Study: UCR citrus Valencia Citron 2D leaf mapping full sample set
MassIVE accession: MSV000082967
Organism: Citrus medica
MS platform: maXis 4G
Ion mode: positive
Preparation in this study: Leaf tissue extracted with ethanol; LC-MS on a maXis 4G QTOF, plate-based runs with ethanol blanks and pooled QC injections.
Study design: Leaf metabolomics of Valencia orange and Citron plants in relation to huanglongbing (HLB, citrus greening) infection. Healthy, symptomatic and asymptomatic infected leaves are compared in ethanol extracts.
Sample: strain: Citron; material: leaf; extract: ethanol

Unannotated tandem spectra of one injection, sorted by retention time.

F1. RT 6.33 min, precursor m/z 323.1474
170.118 | 5
244.969 | 9
251.088 | 14
254.018 | 27
270.878 | 6
272.030 | 7
323.143 | 100

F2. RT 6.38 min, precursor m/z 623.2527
205.035 | 9
246.945 | 8
264.934 | 5
289.003 | 19
295.154 | 8
333.961 | 8
337.202 | 8
345.037 | 7
354.199 | 5
418.191 | 7
436.882 | 6
486.768 | 8
506.141 | 7
540.004 | 12
558.029 | 6
561.280 | 6
571.408 | 8
582.203 | 6
619.167 | 4
621.430 | 7
623.247 | 100

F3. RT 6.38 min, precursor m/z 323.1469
83.049 | 10
204.880 | 4
238.993 | 7
254.029 | 8
255.018 | 7
257.007 | 22
272.027 | 4
273.036 | 10
323.144 | 100

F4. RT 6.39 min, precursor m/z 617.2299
140.980 | 12
148.997 | 7
180.952 | 7
204.976 | 9
209.006 | 10
222.948 | 13
246.959 | 10
247.928 | 9
247.965 | 9
282.990 | 13
317.179 | 8
319.072 | 13
335.189 | 16
335.214 | 12
346.148 | 8
347.970 | 15
375.027 | 8
402.932 | 8
462.917 | 8
498.996 | 10
524.880 | 8
617.237 | 100

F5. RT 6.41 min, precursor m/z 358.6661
81.068 | 7
127.034 | 12
131.000 | 10
135.116 | 9
145.048 | 6
156.034 | 12
189.004 | 8
192.022 | 7
196.110 | 12
203.020 | 12
237.063 | 15
261.131 | 7
277.137 | 31
278.139 | 7
279.041 | 6
293.061 | 8
311.064 | 22
318.187 | 9
335.187 | 11
336.263 | 7
349.160 | 10
358.667 | 100

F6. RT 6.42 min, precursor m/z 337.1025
233.118 | 7
261.221 | 8
319.285 | 6
321.204 | 8
335.224 | 15
335.251 | 19
337.102 | 100

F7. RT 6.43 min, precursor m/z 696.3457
123.115 | 12
135.113 | 19
158.064 | 13
163.059 | 16
183.045 | 14
219.054 | 19
261.220 | 43
262.229 | 38
266.177 | 15
277.137 | 41
293.035 | 12
293.060 | 26
311.064 | 15
347.091 | 17
353.268 | 100
354.275 | 28
358.170 | 82
358.668 | 45
360.148 | 16
537.308 | 97
538.309 | 25
696.349 | 81

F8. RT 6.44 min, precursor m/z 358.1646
81.068 | 2
85.028 | 2
97.029 | 3
109.026 | 2
109.106 | 2
131.001 | 3
156.032 | 3
189.008 | 2
191.021 | 4
207.033 | 2
209.038 | 2
219.020 | 2
219.056 | 3
221.030 | 2
237.029 | 2
261.018 | 3
277.138 | 17
293.053 | 4
311.068 | 6
311.132 | 2
349.157 | 4
358.165 | 100

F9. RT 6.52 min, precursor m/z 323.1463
99.981 | 12
199.145 | 9
220.870 | 9
247.104 | 11
254.024 | 6
262.986 | 12
263.055 | 13
263.903 | 11
264.910 | 13
266.116 | 11
319.057 | 11
320.386 | 7
323.147 | 100

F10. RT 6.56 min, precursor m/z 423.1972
90.975 | 8
208.985 | 7
243.024 | 6
250.864 | 11
253.085 | 9
280.933 | 12
306.111 | 6
346.158 | 11
350.892 | 9
372.153 | 8
375.057 | 6
377.003 | 4
385.236 | 8
387.171 | 9
423.196 | 100

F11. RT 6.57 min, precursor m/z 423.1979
147.044 | 8
251.122 | 4
295.195 | 5
331.210 | 4
334.959 | 6
338.943 | 6
354.901 | 6
391.745 | 4
403.025 | 11
421.144 | 4
421.276 | 13
423.199 | 100

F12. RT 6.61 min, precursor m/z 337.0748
107.081 | 5
164.080 | 3
168.038 | 6
180.984 | 5
209.040 | 4
281.049 | 2
299.063 | 9
326.916 | 5
329.999 | 5
335.070 | 4
335.236 | 6
337.073 | 100

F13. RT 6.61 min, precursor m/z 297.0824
99.047 | 17
160.959 | 34
161.096 | 22
180.974 | 25
190.990 | 20
194.978 | 22
211.007 | 23
223.025 | 29
225.042 | 63
227.021 | 29
250.981 | 25
255.008 | 20
265.016 | 12
266.998 | 72
268.994 | 42
272.869 | 22
279.949 | 29
281.056 | 79
282.046 | 17
283.030 | 100
284.030 | 22
285.010 | 18

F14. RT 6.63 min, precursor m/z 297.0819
139.077 | 18
191.009 | 43
207.039 | 17
209.008 | 27
210.991 | 39
225.029 | 11
225.049 | 17
227.039 | 31
248.987 | 45
254.999 | 15
267.000 | 79
268.001 | 32
268.991 | 23
269.955 | 16
281.061 | 100
283.028 | 100
284.004 | 15
285.009 | 26
295.224 | 21

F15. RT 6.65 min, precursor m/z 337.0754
134.012 | 3
147.048 | 3
166.964 | 3
220.938 | 2
227.149 | 2
233.019 | 4
252.018 | 5
258.008 | 2
263.236 | 3
289.090 | 3
297.090 | 2
300.035 | 6
301.054 | 4
302.059 | 4
302.936 | 6
314.011 | 4
316.965 | 2
321.216 | 4
331.208 | 4
335.203 | 5
335.264 | 4
337.078 | 100

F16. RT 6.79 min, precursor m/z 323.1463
85.029 | 7
117.998 | 8
140.928 | 9
147.114 | 8
178.073 | 7
181.081 | 7
188.958 | 6
205.012 | 8
209.045 | 10
224.033 | 8
234.837 | 10
240.117 | 9
245.962 | 8
252.945 | 6
281.099 | 8
293.024 | 6
295.897 | 5
302.006 | 12
319.070 | 6
321.097 | 10
321.299 | 9
323.149 | 100

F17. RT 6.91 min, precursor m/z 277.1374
98.976 | 8
113.022 | 12
126.025 | 12
130.996 | 8
132.006 | 9
133.064 | 10
134.098 | 8
149.008 | 10
149.025 | 8
152.987 | 9
156.036 | 95
158.995 | 13
167.024 | 10
170.095 | 17
173.004 | 9
185.970 | 10
221.031 | 8
228.024 | 11
231.015 | 9
240.816 | 11
241.197 | 10
277.137 | 100

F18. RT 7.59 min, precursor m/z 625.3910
124.047 | 5
147.076 | 4
220.941 | 5
224.130 | 5
228.974 | 4
242.283 | 5
243.112 | 4
267.938 | 5
285.118 | 4
303.091 | 7
401.191 | 4
460.985 | 4
466.417 | 4
494.152 | 5
540.068 | 4
589.709 | 5
594.247 | 4
607.252 | 8
622.023 | 11
622.273 | 4
623.295 | 6
625.392 | 100

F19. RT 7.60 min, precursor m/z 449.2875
95.087 | 8
128.941 | 7
147.035 | 7
162.999 | 6
165.087 | 8
185.979 | 4
248.892 | 7
285.986 | 4
307.043 | 6
316.192 | 8
326.111 | 11
333.931 | 6
338.000 | 7
338.068 | 7
339.033 | 6
349.138 | 5
384.825 | 10
389.818 | 7
407.064 | 11
407.160 | 10
418.373 | 8
449.291 | 100

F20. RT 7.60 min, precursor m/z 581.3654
141.088 | 12
245.072 | 12
283.261 | 16
309.179 | 7
341.189 | 15
343.007 | 11
353.076 | 10
364.889 | 12
397.975 | 9
406.823 | 12
413.854 | 14
437.952 | 11
454.976 | 8
456.891 | 8
460.221 | 12
470.991 | 10
495.029 | 6
517.488 | 8
540.998 | 10
552.851 | 10
581.372 | 100

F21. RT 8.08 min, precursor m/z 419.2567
109.101 | 4
137.132 | 4
155.014 | 20
183.041 | 100
184.044 | 7
270.177 | 4
287.240 | 4
302.136 | 4
311.261 | 4
338.947 | 4
353.413 | 4
419.256 | 13

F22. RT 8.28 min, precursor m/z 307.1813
111.083 | 10
123.118 | 10
129.001 | 16
144.033 | 7
147.051 | 7
157.969 | 7
161.133 | 50
162.137 | 15
162.922 | 9
163.137 | 10
191.108 | 9
196.175 | 12
215.053 | 10
216.041 | 12
218.852 | 11
263.029 | 12
266.914 | 9
276.922 | 14
287.058 | 10
294.915 | 9
295.988 | 12
307.184 | 100

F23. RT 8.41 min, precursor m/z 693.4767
89.057 | 2
131.032 | 3
171.066 | 2
285.002 | 2
327.195 | 2
349.870 | 2
360.135 | 2
388.148 | 2
389.446 | 3
423.213 | 2
487.029 | 2
531.240 | 2
557.726 | 2
591.256 | 5
592.254 | 2
593.497 | 2
627.460 | 2
640.996 | 2
650.445 | 2
689.487 | 5
690.529 | 6
693.475 | 100

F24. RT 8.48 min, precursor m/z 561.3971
120.968 | 10
187.041 | 8
257.011 | 6
304.948 | 6
319.931 | 10
378.835 | 5
379.002 | 6
476.569 | 7
490.229 | 5
501.148 | 6
515.076 | 5
517.133 | 7
542.346 | 5
544.880 | 12
550.233 | 6
561.402 | 100

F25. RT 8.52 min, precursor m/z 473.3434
146.115 | 11
156.992 | 7
218.992 | 8
291.857 | 8
304.963 | 5
307.923 | 4
348.948 | 4
415.809 | 8
473.349 | 100

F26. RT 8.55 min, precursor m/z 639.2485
188.997 | 5
194.873 | 5
303.137 | 4
303.737 | 4
405.202 | 7
418.208 | 4
436.194 | 6
439.214 | 4
461.229 | 4
465.190 | 5
479.219 | 4
507.251 | 7
536.231 | 4
552.237 | 6
579.217 | 9
580.216 | 4
613.783 | 4
621.229 | 13
622.237 | 4
623.326 | 5
637.255 | 5
639.242 | 100

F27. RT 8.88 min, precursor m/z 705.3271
120.989 | 11
209.110 | 8
249.116 | 14
384.148 | 10
401.178 | 10
431.339 | 9
447.217 | 9
458.176 | 9
475.217 | 39
476.982 | 9
477.210 | 10
492.236 | 10
506.230 | 16
535.239 | 34
549.226 | 18
549.280 | 11
580.255 | 9
608.270 | 100
609.273 | 72
610.265 | 22
701.437 | 9
702.084 | 9

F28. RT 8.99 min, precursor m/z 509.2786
138.018 | 4
186.018 | 9
203.181 | 5
204.911 | 6
302.122 | 9
326.958 | 6
327.217 | 8
369.158 | 6
371.794 | 7
405.820 | 6
433.186 | 5
435.080 | 6
436.216 | 6
444.803 | 7
450.444 | 8
453.225 | 5
463.242 | 8
465.086 | 6
489.292 | 5
506.333 | 4
507.244 | 7
509.283 | 100

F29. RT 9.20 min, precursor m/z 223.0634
114.954 | 16
148.088 | 10
154.942 | 12
160.953 | 16
167.052 | 15
178.981 | 11
182.949 | 10
183.112 | 18
188.977 | 16
190.997 | 19
192.990 | 16
199.992 | 11
200.939 | 16
203.135 | 14
203.156 | 12
204.018 | 16
204.885 | 14
205.983 | 10
207.025 | 36
212.144 | 10
215.021 | 12
223.063 | 100

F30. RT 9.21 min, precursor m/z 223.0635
133.009 | 18
147.037 | 23
162.097 | 17
164.064 | 15
176.983 | 11
177.975 | 12
178.024 | 19
179.089 | 16
179.999 | 15
183.951 | 15
183.975 | 21
185.122 | 20
187.006 | 26
191.004 | 46
194.848 | 15
200.969 | 47
207.031 | 28
208.035 | 14
209.010 | 23
210.030 | 20
221.145 | 11
223.064 | 100

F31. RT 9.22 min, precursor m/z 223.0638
137.051 | 9
164.985 | 9
172.998 | 9
175.979 | 8
179.986 | 10
182.117 | 8
185.936 | 8
191.002 | 15
191.992 | 7
197.954 | 12
198.091 | 9
199.012 | 11
199.975 | 9
200.927 | 8
200.971 | 8
205.135 | 12
207.043 | 15
209.009 | 13
210.011 | 7
212.143 | 15
217.106 | 9
223.062 | 100

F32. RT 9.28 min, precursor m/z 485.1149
147.043 | 7
188.823 | 8
190.960 | 8
209.108 | 6
213.158 | 5
225.044 | 4
229.044 | 9
268.024 | 7
329.193 | 7
341.268 | 8
355.064 | 7
358.948 | 6
358.981 | 9
367.911 | 5
403.879 | 8
404.955 | 6
407.978 | 7
415.854 | 5
440.821 | 10
451.041 | 6
485.117 | 100

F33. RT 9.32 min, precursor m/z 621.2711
226.956 | 4
272.095 | 6
317.030 | 5
398.917 | 7
405.211 | 4
417.210 | 5
419.196 | 4
434.200 | 5
447.221 | 22
450.206 | 4
461.202 | 10
475.206 | 6
476.213 | 5
516.214 | 4
519.235 | 6
520.147 | 4
520.257 | 13
523.239 | 5
545.231 | 4
547.231 | 17
593.275 | 7
621.269 | 100

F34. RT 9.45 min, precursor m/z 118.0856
93.009 | 11
118.087 | 100

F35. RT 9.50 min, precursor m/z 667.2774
293.237 | 21
371.988 | 14
376.175 | 15
468.256 | 12
477.181 | 18
477.238 | 12
479.259 | 25
489.959 | 12
507.226 | 18
517.220 | 21
518.214 | 17
524.247 | 19
551.249 | 21
552.758 | 15
579.234 | 26
580.261 | 36
608.254 | 16
621.184 | 16
621.233 | 12
649.270 | 19
655.493 | 13
667.279 | 100

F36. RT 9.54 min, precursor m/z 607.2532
101.056 | 7
221.110 | 7
330.295 | 9
398.931 | 6
415.194 | 6
415.253 | 7
418.186 | 6
432.221 | 15
444.188 | 11
446.245 | 12
447.218 | 6
448.223 | 6
475.214 | 11
476.214 | 8
478.225 | 7
501.225 | 12
519.253 | 7
547.233 | 36
548.238 | 42
558.412 | 7
582.199 | 7
607.256 | 100

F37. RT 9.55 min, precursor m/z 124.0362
84.957 | 14
107.056 | 19
109.939 | 27
118.951 | 21
124.034 | 100

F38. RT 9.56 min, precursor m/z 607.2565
109.101 | 7
203.180 | 8
312.154 | 9
378.143 | 6
390.187 | 6
416.199 | 7
431.218 | 23
448.221 | 7
459.266 | 6
460.253 | 8
475.207 | 10
476.216 | 10
487.203 | 11
491.254 | 8
501.227 | 14
502.239 | 17
533.229 | 9
547.228 | 20
547.244 | 21
548.236 | 12
591.255 | 9
607.257 | 100

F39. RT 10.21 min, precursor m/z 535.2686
97.064 | 3
168.036 | 3
243.138 | 3
317.143 | 2
359.783 | 2
386.145 | 3
405.211 | 3
406.222 | 3
419.183 | 5
419.222 | 9
425.032 | 3
433.216 | 4
434.216 | 4
434.248 | 5
435.251 | 9
436.253 | 3
447.225 | 9
447.424 | 3
462.217 | 2
464.299 | 3
507.289 | 5
535.269 | 100

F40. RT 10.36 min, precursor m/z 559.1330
223.059 | 1
224.063 | 2
225.038 | 2
250.127 | 1
269.003 | 1
287.015 | 1
297.084 | 1
298.062 | 1
299.084 | 1
300.059 | 1
301.077 | 1
356.052 | 1
357.072 | 3
358.055 | 1
359.056 | 1
360.037 | 1
371.101 | 3
372.108 | 2
373.097 | 3
375.097 | 2
390.023 | 1
559.133 | 100

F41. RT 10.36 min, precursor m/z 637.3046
225.046 | 9
253.135 | 9
297.127 | 17
421.232 | 15
430.215 | 8
447.189 | 16
461.196 | 20
462.207 | 10
473.191 | 17
475.211 | 10
476.224 | 12
503.244 | 15
531.244 | 39
540.575 | 12
549.251 | 25
559.124 | 11
559.240 | 38
560.230 | 10
561.236 | 10
591.260 | 35
611.105 | 9
637.314 | 100

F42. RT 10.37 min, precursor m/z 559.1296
223.066 | 2
225.070 | 2
243.940 | 1
270.961 | 1
287.010 | 2
288.018 | 1
299.074 | 3
301.065 | 2
346.992 | 1
356.950 | 2
357.055 | 1
357.083 | 1
371.101 | 1
373.093 | 2
373.134 | 1
374.119 | 1
375.078 | 1
455.311 | 2
495.916 | 1
545.495 | 1
547.503 | 1
559.130 | 100

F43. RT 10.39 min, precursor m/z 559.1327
127.947 | 8
215.995 | 6
227.053 | 7
290.830 | 6
357.065 | 7
371.098 | 7
396.164 | 9
431.086 | 5
448.995 | 3
499.372 | 6
515.175 | 7
520.981 | 7
529.223 | 8
557.479 | 8
559.127 | 100

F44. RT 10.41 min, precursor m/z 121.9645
82.036 | 7
98.943 | 9
112.006 | 9
116.953 | 11
121.964 | 100

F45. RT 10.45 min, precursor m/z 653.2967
233.917 | 6
251.113 | 7
370.193 | 7
421.250 | 10
452.209 | 7
463.241 | 6
475.240 | 6
477.236 | 6
488.218 | 7
490.208 | 11
493.263 | 20
495.275 | 7
503.246 | 35
504.253 | 13
521.265 | 16
537.246 | 9
538.253 | 9
562.875 | 6
565.243 | 93
566.245 | 33
607.253 | 7
653.298 | 100

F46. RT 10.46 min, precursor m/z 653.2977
265.131 | 4
477.089 | 4
477.261 | 5
478.240 | 5
479.234 | 5
483.271 | 5
489.221 | 4
492.207 | 4
503.244 | 10
521.244 | 13
521.302 | 6
522.239 | 7
537.251 | 8
547.238 | 5
565.240 | 46
566.252 | 13
566.987 | 4
567.241 | 5
607.271 | 4
651.198 | 8
651.315 | 7
653.298 | 100

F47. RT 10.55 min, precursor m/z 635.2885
260.911 | 3
363.019 | 3
373.197 | 3
431.187 | 4
447.220 | 5
459.192 | 6
463.234 | 3
474.209 | 6
489.217 | 3
501.237 | 3
522.870 | 4
535.219 | 3
547.189 | 3
548.277 | 3
567.844 | 3
575.267 | 7
576.263 | 5
577.285 | 3
607.296 | 4
608.281 | 3
632.450 | 4
635.286 | 100

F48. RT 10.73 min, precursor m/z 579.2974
197.105 | 4
393.203 | 11
405.239 | 4
406.206 | 5
407.221 | 8
421.209 | 4
423.258 | 4
431.191 | 5
433.247 | 7
435.223 | 7
435.512 | 4
449.289 | 4
460.230 | 8
461.235 | 10
463.220 | 5
477.263 | 6
489.189 | 4
522.293 | 6
533.252 | 4
552.274 | 4
561.298 | 19
579.296 | 100

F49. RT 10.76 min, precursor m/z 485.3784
97.104 | 6
182.864 | 6
191.146 | 5
216.008 | 4
227.123 | 6
281.902 | 4
300.993 | 5
311.179 | 5
327.135 | 3
334.971 | 3
424.958 | 5
427.768 | 5
485.379 | 100

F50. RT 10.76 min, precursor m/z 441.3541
111.043 | 5
133.085 | 4
137.052 | 3
245.099 | 5
254.103 | 7
255.120 | 5
294.062 | 4
334.090 | 4
365.202 | 4
439.234 | 4
441.353 | 100

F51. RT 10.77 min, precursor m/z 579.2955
169.009 | 10
185.895 | 8
213.030 | 10
233.057 | 10
277.159 | 12
305.053 | 11
342.180 | 15
361.146 | 8
376.169 | 9
391.200 | 11
401.180 | 8
417.209 | 11
445.201 | 9
449.190 | 10
460.216 | 9
462.249 | 9
463.228 | 9
469.196 | 9
561.255 | 11
561.296 | 19
577.301 | 15
579.296 | 100

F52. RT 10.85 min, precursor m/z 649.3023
223.115 | 4
283.128 | 3
366.153 | 4
403.143 | 4
403.194 | 3
405.205 | 4
419.228 | 3
421.243 | 4
444.161 | 4
461.193 | 3
473.193 | 6
476.240 | 4
490.246 | 4
530.216 | 3
547.237 | 5
547.280 | 4
575.107 | 4
575.265 | 25
576.270 | 6
577.280 | 8
621.296 | 4
649.300 | 100

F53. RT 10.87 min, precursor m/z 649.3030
433.191 | 6
447.217 | 4
448.216 | 4
460.190 | 4
460.216 | 5
474.204 | 9
475.214 | 5
476.239 | 4
482.107 | 4
501.221 | 4
502.216 | 4
504.211 | 3
547.270 | 5
575.268 | 15
576.256 | 8
582.877 | 4
604.253 | 5
615.080 | 4
621.306 | 4
622.306 | 5
647.368 | 4
649.301 | 100

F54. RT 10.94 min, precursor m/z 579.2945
353.285 | 4
376.177 | 4
378.849 | 3
406.216 | 3
407.233 | 3
417.224 | 3
421.240 | 5
421.287 | 3
422.241 | 3
433.235 | 3
435.213 | 6
437.224 | 3
445.233 | 3
447.219 | 3
460.224 | 6
461.223 | 5
493.571 | 3
551.267 | 3
561.282 | 35
562.287 | 11
563.290 | 4
579.293 | 100

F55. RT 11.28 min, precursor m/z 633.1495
80.045 | 5
164.917 | 5
226.035 | 4
248.977 | 4
268.831 | 6
268.973 | 4
287.008 | 5
300.062 | 9
337.265 | 6
351.002 | 4
355.059 | 4
356.085 | 5
359.066 | 8
360.986 | 4
372.109 | 10
373.101 | 11
447.122 | 6
491.058 | 4
492.955 | 6
613.390 | 4
615.436 | 7
633.150 | 100

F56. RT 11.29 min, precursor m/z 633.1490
223.062 | 3
224.064 | 5
226.038 | 1
285.012 | 3
298.082 | 1
299.068 | 2
300.057 | 3
342.017 | 1
355.065 | 2
356.076 | 2
357.070 | 3
358.062 | 1
359.026 | 2
371.069 | 2
371.103 | 4
372.095 | 3
373.095 | 4
374.092 | 1
430.082 | 2
446.119 | 2
447.129 | 3
633.150 | 100

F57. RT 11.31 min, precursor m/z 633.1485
169.048 | 1
199.008 | 1
224.068 | 2
225.055 | 2
226.043 | 2
227.042 | 1
229.011 | 1
286.006 | 2
287.003 | 1
288.009 | 1
297.090 | 2
299.060 | 1
301.057 | 2
355.069 | 4
357.069 | 1
371.101 | 2
372.091 | 1
373.096 | 4
385.269 | 1
447.122 | 1
622.779 | 1
633.149 | 100

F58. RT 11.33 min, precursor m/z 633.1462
211.133 | 4
223.062 | 9
225.038 | 6
359.034 | 4
364.809 | 5
372.087 | 5
373.094 | 4
373.119 | 4
381.926 | 5
406.886 | 4
415.228 | 4
433.089 | 4
446.717 | 5
447.107 | 5
462.963 | 4
479.926 | 4
568.810 | 4
577.363 | 4
578.282 | 4
611.148 | 4
631.450 | 5
633.150 | 100

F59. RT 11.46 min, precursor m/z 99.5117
83.998 | 14
89.005 | 9
97.009 | 100

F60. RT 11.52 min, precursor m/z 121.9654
114.981 | 8
121.966 | 100

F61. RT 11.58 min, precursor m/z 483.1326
140.065 | 9
197.079 | 10
226.037 | 6
227.052 | 10
239.094 | 11
243.015 | 7
273.920 | 12
292.867 | 10
298.084 | 10
350.994 | 8
356.070 | 8
357.062 | 5
425.037 | 8
433.923 | 7
435.827 | 11
437.442 | 6
439.767 | 5
480.266 | 5
481.325 | 12
483.133 | 100

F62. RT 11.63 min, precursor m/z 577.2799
391.185 | 9
392.197 | 9
405.206 | 9
406.214 | 16
407.214 | 7
418.232 | 7
421.213 | 9
421.244 | 12
433.208 | 9
460.225 | 8
461.195 | 16
476.217 | 17
477.229 | 8
487.212 | 10
488.218 | 7
503.236 | 33
504.241 | 25
521.265 | 8
549.286 | 47
550.293 | 23
551.289 | 9
577.280 | 100

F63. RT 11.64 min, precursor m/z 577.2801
391.190 | 3
405.207 | 4
406.210 | 3
420.231 | 4
421.239 | 8
422.238 | 3
433.199 | 3
433.235 | 3
445.202 | 3
460.225 | 2
461.198 | 7
462.207 | 3
473.193 | 3
476.213 | 4
488.218 | 4
489.224 | 2
503.243 | 26
504.249 | 9
505.252 | 2
549.287 | 33
550.286 | 8
577.282 | 100
